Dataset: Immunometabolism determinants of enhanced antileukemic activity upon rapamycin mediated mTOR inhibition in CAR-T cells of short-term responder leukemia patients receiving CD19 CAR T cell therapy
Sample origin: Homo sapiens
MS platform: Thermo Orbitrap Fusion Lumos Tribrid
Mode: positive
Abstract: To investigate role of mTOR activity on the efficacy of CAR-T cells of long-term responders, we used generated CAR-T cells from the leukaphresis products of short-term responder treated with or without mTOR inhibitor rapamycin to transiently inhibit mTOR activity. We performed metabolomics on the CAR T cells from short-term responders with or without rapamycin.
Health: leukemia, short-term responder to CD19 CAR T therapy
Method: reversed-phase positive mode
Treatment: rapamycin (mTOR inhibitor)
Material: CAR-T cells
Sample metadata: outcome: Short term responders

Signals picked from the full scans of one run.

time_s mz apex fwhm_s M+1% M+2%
68 106.050 7.8e5 4 - -
68 394.141 7.8e5 2 - -
68 444.154 6.7e5 3 - -
68 301.033 6.7e5 2 - -
68 184.095 6.4e5 4 - -
68 577.063 6.3e5 2 - -
68 214.006 6.2e5 3 - -
68 316.982 6.1e5 3 - -
68 131.118 5.8e5 5 - -
69 511.117 1.9e6 2 - -
69 114.066 1.8e6 3 - -
69 102.055 1.8e6 2 - -
69 422.172 1.6e6 3 17 -
69 238.045 1.3e6 5 - -
69 192.024 1.3e6 6 - -
69 152.032 1.2e6 5 - -
69 526.173 1.1e6 4 - -
69 348.079 9.3e5 3 - -
69 441.151 6.8e5 2 - -
69 163.978 6.6e5 4 - -
69 116.034 6.3e5 4 - -
69 260.074 5.4e5 4 - -
69 123.080 4.9e5 4 - -
69 154.047 4.1e5 3 - -
69 237.048 3.7e5 2 - -
69 139.112 3.3e5 153 - -
69 285.010 2.7e5 15 - -
69 216.063 1.9e6 4 - -
69 427.088 1.4e6 2 - -
69 280.995 1.4e6 4 - -
69 220.082 1.1e6 4 - -
69 358.997 1.1e6 2 - -
69 222.029 9.5e5 4 - -
69 414.045 9.3e5 3 - -
69 249.046 8.6e5 4 - -
69 398.033 7.8e5 2 - -
69 140.068 7.2e5 4 - -
69 185.032 7.2e5 3 - -
69 118.943 6.3e5 5 - -
69 200.044 6.1e5 3 - -
69 360.004 5.8e5 4 - -
69 370.164 5.7e5 3 - -
69 156.027 5.6e5 5 - -
69 238.092 4.4e5 3 - -
69 548.155 4.4e5 4 - -
69 182.985 4.3e5 4 - -
69 273.018 3.2e5 3 - -
69 289.023 2.9e5 3 - -
69 158.003 2.8e5 4 - -
70 139.982 1.7e6 5 - -
70 518.190 1.6e6 2 - -
70 156.042 1.3e6 4 - -
70 435.128 1.2e6 2 - -
70 135.945 9.8e5 5 - -
70 113.964 9.4e5 5 - -
70 186.956 9.0e5 5 - -
70 304.079 7.8e5 4 - -
70 116.966 7.5e5 5 - -
70 331.070 7.1e5 3 - -
70 251.036 6.3e5 3 - -
70 128.951 5.0e5 4 - -
70 405.051 4.7e5 2 - -
70 326.031 4.4e5 4 - -
70 139.531 4.4e5 2 - -
70 110.009 4.3e5 5 - -
70 110.027 3.7e5 3 - -
70 178.024 3.6e5 4 - -
70 429.093 3.4e5 2 - -
70 292.046 3.3e5 2 - -
70 435.071 3.3e5 2 - -
70 328.067 3.2e5 4 - -
70 277.083 1.2e6 3 - -
70 170.058 1.1e6 3 - -
70 163.940 7.3e5 5 - -
70 125.000 6.0e5 3 - -
70 375.095 5.2e5 37 - -
70 378.116 5.0e5 4 - -
70 274.036 4.3e5 2 - -
70 159.076 4.2e5 3 - -
70 149.057 3.4e5 3 - -
70 181.071 3.3e5 4 - -
70 131.034 2.8e5 4 - -
70 102.970 2.8e5 4 - -
71 198.097 1.9e6 4 - -
71 323.011 1.7e6 2 - -
71 400.051 1.1e6 2 - -
71 166.053 1.1e6 3 - -
71 238.928 1.0e6 2 - -
71 193.930 7.9e5 2 - -
71 332.038 7.3e5 4 - -
71 290.001 7.2e5 2 - -
71 289.945 6.7e5 2 - -
71 304.032 6.6e5 2 - -
71 215.912 6.4e5 2 - -
71 326.014 6.0e5 2 - -
71 252.919 5.4e5 2 - -
71 378.069 5.3e5 2 - -
71 365.939 5.0e5 2 - -
71 429.936 5.0e5 2 - -
71 359.065 4.3e5 2 - -
